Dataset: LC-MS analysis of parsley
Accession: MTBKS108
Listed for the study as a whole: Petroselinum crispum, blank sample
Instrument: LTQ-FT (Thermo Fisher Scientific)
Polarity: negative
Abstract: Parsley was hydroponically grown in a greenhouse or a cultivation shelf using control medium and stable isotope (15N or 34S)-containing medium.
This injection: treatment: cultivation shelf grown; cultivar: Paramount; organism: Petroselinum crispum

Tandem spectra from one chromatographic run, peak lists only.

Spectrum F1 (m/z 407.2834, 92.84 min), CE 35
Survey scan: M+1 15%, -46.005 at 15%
329.3209:26 343.3243:100 389.3868:999

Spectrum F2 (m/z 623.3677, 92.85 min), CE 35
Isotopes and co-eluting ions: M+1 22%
261.1365:83 365.7534:40 381.0143:67 480.3963:999 496.5584:82 568.2827:49 569.7584:113 579.5375:199 585.5870:64 587.2468:90 588.4322:63 605.3246:174 606.4344:76 616.2001:70

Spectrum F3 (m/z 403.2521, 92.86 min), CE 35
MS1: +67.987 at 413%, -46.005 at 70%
149.1319:182 289.1673:120 290.2227:95 307.2358:107 333.1716:134 335.1976:120 339.3234:337 345.7063:188 357.1671:432 358.8437:77 360.2448:133 384.7819:144 385.4564:484 387.4175:999

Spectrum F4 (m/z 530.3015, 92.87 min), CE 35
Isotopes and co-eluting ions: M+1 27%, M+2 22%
242.1355:80 290.2153:54 295.3023:43 330.9956:90 422.4164:123 434.3564:36 454.6597:57 479.3591:136 480.4160:999 487.2659:60 494.2026:271 512.5538:172 513.3648:50 515.0817:43

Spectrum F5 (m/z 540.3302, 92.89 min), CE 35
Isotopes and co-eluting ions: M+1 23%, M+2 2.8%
480.3589:999

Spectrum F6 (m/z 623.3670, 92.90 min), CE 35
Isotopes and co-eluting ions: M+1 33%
312.3508:27 451.2819:57 458.9061:31 469.3296:69 480.3994:999 491.1697:52 503.3527:245 547.3796:113 564.3371:57 564.9612:47 577.2554:94 579.1652:301 591.3317:39 605.5345:258

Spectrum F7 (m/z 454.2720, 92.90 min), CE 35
200.9741:20 407.7779:218 408.4961:999 410.3872:28 436.0801:75

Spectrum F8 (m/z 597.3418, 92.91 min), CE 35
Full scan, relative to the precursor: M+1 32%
248.8819:93 266.9989:70 397.4105:67 468.9658:103 517.4938:83 523.7212:107 553.0807:140 554.0148:80 559.7291:92 561.4257:150 569.6450:89 579.5074:999 580.5441:128 588.5069:156

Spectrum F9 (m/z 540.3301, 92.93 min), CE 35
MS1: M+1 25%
480.3862:999

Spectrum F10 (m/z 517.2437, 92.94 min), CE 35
265.3033:86 409.0555:81 416.7406:80 427.3175:150 445.3716:999 447.2455:180 453.7698:125 461.5504:113 463.4346:820 471.1360:860 473.7118:420 475.4099:364 476.8568:117 514.2613:114

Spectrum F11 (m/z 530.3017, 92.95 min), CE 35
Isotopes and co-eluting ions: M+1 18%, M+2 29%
327.3893:28 434.3494:54 446.0882:35 459.4105:31 480.4414:999 484.1683:59 494.4899:23 512.2829:80

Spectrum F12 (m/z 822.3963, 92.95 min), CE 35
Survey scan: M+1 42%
325.2413:187 468.4412:175 528.5120:452 564.3526:987 578.0297:255 708.3895:165 726.5641:261 744.4943:494 760.4866:325 770.2947:214 776.9753:184 778.3696:999 786.5494:168 804.3980:418

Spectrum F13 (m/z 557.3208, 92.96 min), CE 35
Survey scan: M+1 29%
269.2343:89 285.9893:77 304.0866:78 374.3003:162 425.2188:213 435.1411:217 466.9025:90 477.7817:302 479.0024:239 480.4047:778 510.8516:138 511.5859:334 514.1816:129 539.2697:999

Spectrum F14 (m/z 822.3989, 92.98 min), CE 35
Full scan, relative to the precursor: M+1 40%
404.3152:171 468.3834:147 564.1317:771 600.4518:162 625.8776:135 682.3587:294 726.1804:201 726.8063:484 744.5096:871 747.2907:144 760.6121:213 776.5667:199 778.4785:999 804.1922:429

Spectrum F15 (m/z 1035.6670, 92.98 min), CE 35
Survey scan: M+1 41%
519.4916:252 879.0461:70 977.4053:482 992.8712:999

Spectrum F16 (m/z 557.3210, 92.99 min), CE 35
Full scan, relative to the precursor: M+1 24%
241.0005:66 297.1556:75 327.2786:204 348.2358:84 367.2167:99 468.9846:61 470.5044:112 480.4574:999 481.1771:96 485.4637:125 513.2078:433 527.2424:91 536.4564:48 539.4154:270

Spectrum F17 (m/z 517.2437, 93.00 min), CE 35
203.2596:161 275.1516:699 351.4022:144 383.4721:294 384.9651:256 389.0771:164 411.7159:227 421.3489:179 454.3190:709 463.3440:999 472.4500:287 473.4059:881 475.0703:538 499.4462:399

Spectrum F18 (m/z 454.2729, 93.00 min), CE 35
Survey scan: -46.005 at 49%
408.3088:999 436.0328:31

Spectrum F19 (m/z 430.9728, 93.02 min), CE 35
169.0434:956 236.9062:110 257.0403:100 281.0738:999 339.2819:245 340.4054:117 343.3243:128 371.1949:95 385.2519:154 403.2912:111 411.1061:109 413.1171:505 414.1569:258 415.2711:83

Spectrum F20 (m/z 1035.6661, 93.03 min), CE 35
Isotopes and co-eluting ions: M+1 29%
540.1525:206 642.6699:223 704.8075:455 715.6144:551 899.3394:999 905.3502:116 931.2340:265 954.2863:148 981.6265:196 985.9255:229 991.1449:151 1017.7217:286 1021.4858:231 1028.3359:815

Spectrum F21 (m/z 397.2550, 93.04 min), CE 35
211.1697:174 256.0164:370 309.3655:272 311.2401:339 317.2286:273 331.1660:419 351.0645:262 353.3555:999 361.3994:487 362.0949:291 375.4601:182 377.4378:434 378.9819:845 379.8014:375

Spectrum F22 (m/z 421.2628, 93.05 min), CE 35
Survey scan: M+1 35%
248.1570:82 315.1205:69 337.1645:141 339.2664:200 343.1833:144 349.3416:67 353.1962:193 357.2917:354 370.9906:148 375.0782:263 378.3518:102 385.3458:189 403.3909:999 405.3247:95

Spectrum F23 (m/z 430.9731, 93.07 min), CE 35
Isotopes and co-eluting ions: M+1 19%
153.8401:142 169.0230:999 269.2086:157 281.1112:452 289.1356:214 295.0579:112 338.6581:438 372.3345:120 387.1237:313 398.3404:142 399.4711:238 411.0880:207 412.2168:758 413.3502:522

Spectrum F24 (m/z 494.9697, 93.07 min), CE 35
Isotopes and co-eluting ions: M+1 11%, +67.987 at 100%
431.1238:999 450.4246:21 456.2490:41 458.3261:37 476.2309:32 477.5121:61

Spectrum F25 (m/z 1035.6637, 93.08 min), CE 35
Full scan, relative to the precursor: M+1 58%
375.0848:598 467.8176:409 567.2157:712 802.1027:999 916.0465:387 925.0920:803 976.3059:125 992.6023:463 1007.0383:166 1008.0183:196 1009.5688:363 1018.4758:674

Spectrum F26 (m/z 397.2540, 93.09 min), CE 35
250.8496:157 289.2700:191 309.3122:335 313.3319:530 323.2369:175 328.8879:157 331.1795:170 335.3723:587 338.0883:119 339.0513:144 351.0089:271 353.0909:999 361.4404:778 379.1844:577

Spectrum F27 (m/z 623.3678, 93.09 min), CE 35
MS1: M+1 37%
306.8899:55 392.7419:78 438.9879:55 480.3902:999 481.4494:567 536.1135:69 540.2962:481 552.3475:59 577.8338:74 579.6821:76 581.3688:101 588.1321:108 605.4517:183 606.4000:295

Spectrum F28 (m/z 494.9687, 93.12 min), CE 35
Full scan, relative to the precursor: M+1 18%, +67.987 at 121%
431.0533:999 456.2567:22 458.2742:27 476.6912:27 477.3851:25

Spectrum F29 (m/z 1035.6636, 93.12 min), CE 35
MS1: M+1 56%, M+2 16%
520.2839:259 578.2274:179 667.3098:435 745.0168:578 763.8604:202 825.9812:226 871.7230:370 924.4839:219 960.7278:204 962.7297:999 1010.6836:539 1015.8555:597

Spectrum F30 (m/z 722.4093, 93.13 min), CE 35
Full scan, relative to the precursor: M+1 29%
255.2997:999 256.2925:134 340.3548:41 391.3860:201 449.4623:42 461.5095:34 465.2752:92 483.3574:151 484.3806:69 556.7686:39 648.3326:47 675.7477:50 703.7346:42 704.6152:55
